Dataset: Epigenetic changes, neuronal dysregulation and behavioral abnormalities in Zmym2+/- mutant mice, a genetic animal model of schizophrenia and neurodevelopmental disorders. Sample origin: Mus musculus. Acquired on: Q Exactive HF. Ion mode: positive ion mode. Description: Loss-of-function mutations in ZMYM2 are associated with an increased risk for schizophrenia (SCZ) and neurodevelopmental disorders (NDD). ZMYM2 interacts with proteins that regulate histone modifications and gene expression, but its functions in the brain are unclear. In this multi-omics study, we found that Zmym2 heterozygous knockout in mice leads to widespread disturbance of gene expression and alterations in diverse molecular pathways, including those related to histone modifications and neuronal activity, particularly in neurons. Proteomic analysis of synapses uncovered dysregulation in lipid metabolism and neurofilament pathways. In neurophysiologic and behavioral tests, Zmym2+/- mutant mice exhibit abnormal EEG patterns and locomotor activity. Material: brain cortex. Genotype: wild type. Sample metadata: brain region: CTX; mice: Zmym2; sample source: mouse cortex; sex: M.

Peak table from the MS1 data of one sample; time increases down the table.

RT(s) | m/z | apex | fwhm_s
466 | 126.921 | 3.1e5 | 6
466 | 513.813 | 2.0e6 | 3
466 | 181.962 | 1.6e6 | 1
466 | 765.696 | 4.1e5 | 3
467 | 546.728 | 3.0e5 | 4
467 | 374.808 | 2.7e6 | 5
467 | 84.044 | 1.8e6 | 3
467 | 124.087 | 1.3e6 | 2
467 | 106.050 | 1.0e6 | 1
467 | 214.850 | 1.0e6 | 3
467 | 294.843 | 8.5e5 | 5
467 | 710.654 | 5.5e5 | 4
467 | 298.811 | 3.6e5 | 5
467 | 462.766 | 3.4e5 | 4
467 | 376.807 | 1.0e6 | 5
467 | 646.288 | 6.6e5 | 5
467 | 628.691 | 5.7e5 | 4
467 | 517.808 | 3.4e5 | 5
468 | 542.732 | 2.9e6 | 5
468 | 380.774 | 9.5e5 | 6
468 | 626.693 | 9.2e5 | 4
468 | 252.046 | 8.9e5 | 8
468 | 464.736 | 4.3e5 | 6
468 | 601.769 | 2.9e5 | 5
468 | 176.894 | 6.7e5 | 9
468 | 210.882 | 3.7e5 | 6
468 | 382.773 | 3.5e5 | 6
468 | 548.698 | 3.1e5 | 6
468 | 87.044 | 2.5e6 | 2
468 | 442.796 | 3.2e5 | 7
469 | 124.087 | 1.3e6 | 1
469 | 349.884 | 9.2e5 | 5
469 | 351.882 | 2.6e5 | 4
469 | 214.850 | 1.1e6 | 3
469 | 296.813 | 1.1e6 | 6
469 | 265.923 | 7.9e5 | 5
469 | 433.846 | 3.8e5 | 4
469 | 274.873 | 1.1e6 | 10
469 | 358.835 | 3.3e5 | 8
469 | 106.050 | 2.1e6 | 4
469 | 130.050 | 1.9e6 | 4
470 | 102.128 | 1.4e6 | 3
470 | 120.066 | 4.1e5 | 5
470 | 102.128 | 1.6e6 | 2
470 | 190.912 | 4.2e5 | 11
470 | 644.273 | 3.6e5 | 5
471 | 124.087 | 1.7e6 | 2
471 | 561.315 | 9.0e5 | 5
472 | 100.076 | 1.9e6 | 2
472 | 198.186 | 1.4e6 | 4
472 | 196.878 | 2.6e5 | 9
472 | 320.075 | 1.7e6 | 3
472 | 282.120 | 1.1e6 | 4
473 | 124.087 | 1.8e6 | 2
473 | 102.128 | 1.5e6 | 2
473 | 130.050 | 1.3e6 | 3
473 | 100.076 | 1.8e6 | 1
474 | 164.128 | 7.0e5 | 5
474 | 144.982 | 2.6e5 | 8
474 | 188.069 | 3.7e5 | 2
474 | 100.076 | 1.9e6 | 1
474 | 102.128 | 1.5e6 | 2
474 | 150.113 | 7.1e5 | 5
474 | 165.967 | 4.2e5 | 1
474 | 255.098 | 3.1e5 | 7
474 | 315.059 | 3.1e5 | 4
475 | 188.069 | 4.0e5 | 2
475 | 123.056 | 3.8e5 | 16
475 | 118.087 | 1.1e6 | 4
475 | 196.170 | 8.6e5 | 5
475 | 277.103 | 8.5e5 | 5
475 | 75.100 | 2.8e5 | 8
476 | 130.050 | 1.1e6 | 4
476 | 100.076 | 1.9e6 | 4
476 | 124.087 | 1.7e6 | 4
476 | 198.185 | 1.5e6 | 4
476 | 618.257 | 1.5e6 | 5
476 | 102.128 | 1.3e6 | 1
476 | 246.170 | 1.3e6 | 2
476 | 114.067 | 1.1e6 | 7
476 | 102.055 | 3.4e5 | 9
476 | 196.170 | 8.7e5 | 2
476 | 100.112 | 2.8e5 | 2
477 | 165.967 | 2.5e6 | 2
477 | 174.896 | 8.9e5 | 4
477 | 518.322 | 4.7e5 | 5
477 | 537.297 | 3.1e5 | 5
477 | 86.060 | 1.6e6 | 4
477 | 246.170 | 1.5e6 | 1
477 | 149.993 | 3.0e5 | 4
477 | 120.066 | 3.8e5 | 7
477 | 103.087 | 2.9e5 | 4
477 | 661.299 | 2.9e5 | 3
478 | 198.185 | 1.4e6 | 1
478 | 134.045 | 1.3e6 | 1
478 | 114.066 | 9.2e5 | 1
478 | 102.128 | 1.3e6 | 3
478 | 196.170 | 8.9e5 | 1
479 | 147.121 | 2.3e6 | 2
479 | 87.044 | 2.1e6 | 2
479 | 114.067 | 9.9e5 | 1
479 | 84.911 | 8.1e5 | 2
479 | 384.003 | 6.8e5 | 5
479 | 532.281 | 5.4e5 | 4
479 | 84.044 | 5.2e5 | 8
479 | 330.073 | 5.7e5 | 5
479 | 494.324 | 4.4e5 | 5
479 | 421.959 | 3.6e5 | 5
479 | 368.029 | 2.6e5 | 4
479 | 799.544 | 2.6e5 | 11
480 | 102.128 | 1.3e6 | 10
480 | 130.050 | 8.9e5 | 3
480 | 761.588 | 3.7e5 | 25
480 | 88.039 | 6.1e5 | 2
480 | 84.911 | 1.3e6 | 2
480 | 101.071 | 4.7e5 | 2
481 | 132.066 | 7.1e5 | 1
481 | 209.957 | 3.9e5 | 3
481 | 152.022 | 3.4e5 | 4
481 | 90.091 | 3.1e5 | 11
481 | 122.925 | 9.9e5 | 4
481 | 88.039 | 8.2e5 | 1
481 | 118.061 | 3.0e5 | 3
481 | 100.076 | 2.0e6 | 5
481 | 114.067 | 1.3e6 | 6
481 | 247.167 | 9.3e5 | 12
481 | 196.170 | 8.7e5 | 1
481 | 86.909 | 5.5e5 | 6
481 | 158.027 | 4.5e5 | 25
481 | 216.086 | 4.1e5 | 15
482 | 348.070 | 1.1e6 | 9
482 | 133.061 | 1.0e6 | 1
482 | 120.102 | 1.8e6 | 1
482 | 132.066 | 1.4e6 | 3
483 | 124.087 | 1.7e6 | 7
483 | 130.050 | 8.2e5 | 2
483 | 102.091 | 3.9e5 | 2
484 | 116.035 | 8.1e5 | 3
484 | 208.973 | 5.9e5 | 1
484 | 100.112 | 2.7e5 | 28
484 | 133.061 | 1.8e6 | 2
484 | 152.022 | 5.5e5 | 2
484 | 171.017 | 3.3e5 | 2
484 | 138.055 | 2.9e5 | 2
485 | 88.039 | 1.1e6 | 7
485 | 116.035 | 7.5e5 | 1
485 | 151.951 | 2.8e5 | 4
485 | 76.039 | 1.8e6 | 3
485 | 114.067 | 9.9e5 | 2
485 | 130.050 | 7.9e5 | 1
485 | 194.033 | 4.5e5 | 8
485 | 104.107 | 3.1e5 | 2
485 | 76.076 | 2.6e5 | 2
485 | 102.091 | 6.1e5 | 5
485 | 101.071 | 4.4e5 | 5
485 | 384.395 | 3.0e5 | 5
486 | 116.035 | 6.6e5 | 3
486 | 138.055 | 4.0e5 | 3
486 | 104.107 | 3.0e5 | 1
487 | 84.044 | 3.6e5 | 1
487 | 185.033 | 8.0e5 | 1
487 | 158.027 | 3.6e5 | 2
487 | 130.050 | 1.9e6 | 2
487 | 308.091 | 1.5e6 | 7
487 | 133.061 | 1.0e6 | 1
488 | 167.022 | 4.1e5 | 1
488 | 186.036 | 3.3e5 | 1
488 | 114.067 | 1.2e6 | 3
488 | 122.925 | 3.2e5 | 2
488 | 100.076 | 2.0e6 | 5
488 | 124.087 | 1.7e6 | 5
488 | 110.027 | 6.2e5 | 2
489 | 101.071 | 1.3e6 | 2
489 | 90.055 | 1.3e6 | 2
489 | 131.054 | 7.3e5 | 1
490 | 198.186 | 1.7e6 | 14
490 | 90.055 | 1.5e6 | 2
490 | 76.076 | 8.1e5 | 5
490 | 87.044 | 1.0e6 | 11
490 | 102.128 | 9.8e5 | 7
490 | 110.027 | 7.6e5 | 3
490 | 230.981 | 2.8e5 | 6
490 | 114.067 | 1.5e6 | 4
490 | 391.039 | 2.6e5 | 5
491 | 168.006 | 2.3e6 | 3
491 | 87.044 | 1.0e6 | 1
491 | 90.055 | 1.3e6 | 4
491 | 151.048 | 9.9e5 | 5
491 | 186.030 | 9.8e5 | 6
491 | 152.032 | 8.8e5 | 5
491 | 156.077 | 7.2e5 | 4
491 | 407.013 | 3.0e5 | 7
491 | 101.071 | 2.5e6 | 5
491 | 148.074 | 1.7e6 | 5
491 | 207.014 | 1.6e6 | 4
491 | 102.055 | 5.1e5 | 7
492 | 171.077 | 3.7e5 | 4
492 | 168.006 | 2.0e6 | 3
492 | 100.076 | 1.9e6 | 2
492 | 141.001 | 2.6e5 | 38
